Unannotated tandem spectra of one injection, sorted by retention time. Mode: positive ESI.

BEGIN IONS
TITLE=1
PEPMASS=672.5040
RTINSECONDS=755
97.010 9
105.069 8
121.102 8
143.085 14
183.111 8
213.145 8
359.221 10
372.233 43
373.235 33
390.246 100
391.249 25
392.245 14
654.493 13
655.498 8
669.498 10
669.590 9
670.490 8
672.499 25
END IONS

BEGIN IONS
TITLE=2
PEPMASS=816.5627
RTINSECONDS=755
213.095 17
259.095 34
280.100 22
281.098 34
295.114 21
305.102 49
323.109 38
362.160 22
644.419 27
647.374 28
648.381 18
750.505 17
756.536 24
757.571 21
759.502 32
814.473 25
814.553 65
816.555 100
END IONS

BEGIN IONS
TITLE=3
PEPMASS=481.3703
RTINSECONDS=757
217.101 7
239.141 7
263.199 10
299.232 11
479.335 5
481.369 100
END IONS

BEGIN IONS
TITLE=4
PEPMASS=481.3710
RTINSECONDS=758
142.093 5
152.903 5
229.140 5
263.200 6
481.369 100
END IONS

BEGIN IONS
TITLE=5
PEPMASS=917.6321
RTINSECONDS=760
166.073 16
205.082 18
227.209 14
283.170 16
311.110 26
360.179 32
391.269 25
400.179 20
418.185 35
430.234 26
677.977 15
854.570 16
855.631 22
858.607 15
914.599 72
915.612 44
915.727 22
917.629 100
END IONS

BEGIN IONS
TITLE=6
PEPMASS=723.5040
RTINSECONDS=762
137.044 5
257.737 4
285.177 6
311.254 10
313.180 4
364.227 5
390.253 4
469.280 13
472.253 12
495.296 14
496.304 7
497.312 7
531.402 5
553.394 5
690.276 4
719.498 4
721.475 4
723.499 100
END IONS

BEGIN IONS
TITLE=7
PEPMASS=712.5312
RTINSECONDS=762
104.999 11
146.121 10
174.091 30
235.094 10
279.083 11
336.232 10
337.240 12
353.161 12
367.241 10
372.237 14
380.255 38
390.251 30
430.238 83
431.243 27
432.244 10
539.355 10
709.506 10
712.531 100
END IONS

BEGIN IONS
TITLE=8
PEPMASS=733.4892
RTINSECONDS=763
193.086 6
205.086 6
217.086 6
233.081 19
237.074 6
251.095 6
261.079 6
262.078 6
279.087 38
297.100 8
298.095 6
561.332 7
562.342 8
673.463 12
674.475 6
730.524 13
731.528 8
733.486 100
END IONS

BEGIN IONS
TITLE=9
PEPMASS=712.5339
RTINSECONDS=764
261.078 7
279.083 8
297.091 7
336.231 7
352.227 7
367.258 7
380.254 17
381.253 9
390.249 16
409.218 6
430.240 100
431.244 21
432.240 17
472.357 8
709.504 12
710.521 14
710.587 9
712.532 84
END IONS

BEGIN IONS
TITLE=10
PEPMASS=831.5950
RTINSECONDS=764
122.098 5
220.073 4
284.164 5
288.156 4
295.114 5
307.168 4
352.170 4
374.164 4
718.442 4
719.465 19
729.951 4
768.527 6
769.542 7
770.545 8
775.529 4
828.559 23
829.570 10
831.593 100
END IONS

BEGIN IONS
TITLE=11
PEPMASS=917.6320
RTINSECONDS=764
287.092 11
288.092 10
293.170 14
305.097 13
311.115 12
333.098 12
351.107 17
352.112 11
378.196 10
677.966 12
749.518 23
750.523 18
789.985 10
856.587 12
913.655 12
914.605 32
915.601 42
917.628 100
END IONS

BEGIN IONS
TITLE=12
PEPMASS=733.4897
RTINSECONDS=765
233.079 20
239.089 6
251.093 11
261.076 12
279.085 34
280.091 6
297.097 21
361.233 8
390.242 5
561.341 11
618.398 13
621.356 7
673.464 14
674.462 7
729.492 6
730.522 13
731.520 18
733.485 100
END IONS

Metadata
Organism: Cyanobacteria
MS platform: maXis
Preparation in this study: Crude extracts of field-collected cyanobacteria analysed by LC-MS/MS on a Bruker maXis instrument.
Run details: material: field-collected marine cyanobacteria crude extract; method: maXis LC-MS/MS
Title: Marine Cyanobacteria of Panamanian and Red Sea Origin
Keywords: cyanobacteria
